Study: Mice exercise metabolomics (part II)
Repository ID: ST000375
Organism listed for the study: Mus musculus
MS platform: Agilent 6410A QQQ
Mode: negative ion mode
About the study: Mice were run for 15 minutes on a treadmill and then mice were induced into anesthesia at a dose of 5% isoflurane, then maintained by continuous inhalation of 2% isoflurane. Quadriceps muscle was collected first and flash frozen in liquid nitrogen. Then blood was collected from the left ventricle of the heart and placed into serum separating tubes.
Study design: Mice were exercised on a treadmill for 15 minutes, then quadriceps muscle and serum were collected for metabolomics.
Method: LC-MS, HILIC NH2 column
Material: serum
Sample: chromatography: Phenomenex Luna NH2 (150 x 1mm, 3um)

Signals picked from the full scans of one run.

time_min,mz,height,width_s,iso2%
31.69,241.220,8.3e2,23,-
31.70,177.042,1.2e3,8,-
31.72,262.066,9.3e2,7,-
31.72,292.895,9.2e2,35,-
31.72,310.905,8.4e2,77,-
31.74,694.957,9.3e2,30,-
31.74,341.037,8.2e2,51,-
31.75,255.823,1.0e3,9,-
31.75,146.027,7.8e2,7,-
31.77,287.916,1.3e3,32,-
31.77,232.998,1.0e3,9,-
31.77,195.908,8.1e2,11,-
31.77,356.998,7.6e2,60,-
31.80,195.814,1.6e3,13,-
31.82,171.142,2.5e3,72,-
31.82,227.203,1.2e3,11,-
31.82,265.149,1.0e3,5,-
31.82,250.983,8.9e2,35,-
31.84,330.922,1.6e3,65,51
31.84,257.928,8.0e2,46,-
31.85,195.816,1.7e3,17,-
31.85,121.034,1.4e3,43,-
31.85,330.976,8.7e2,21,-
31.85,271.162,8.1e2,19,-
31.87,271.088,1.2e3,45,-
31.87,253.018,8.3e2,8,-
31.87,257.823,7.7e2,50,-
31.89,326.033,1.1e3,31,-
31.90,227.207,1.3e3,7,-
31.90,280.990,8.6e2,36,-
31.90,162.843,8.0e2,19,-
31.90,174.064,7.8e2,9,-
31.95,230.990,1.0e3,120,-
31.95,280.986,8.4e2,24,-
31.97,329.097,1.2e3,84,-
31.97,327.026,9.5e2,30,-
31.97,211.938,7.6e2,10,-
31.99,314.910,1.1e3,96,-
31.99,214.922,8.3e2,14,-
32.00,284.271,1.0e3,70,-
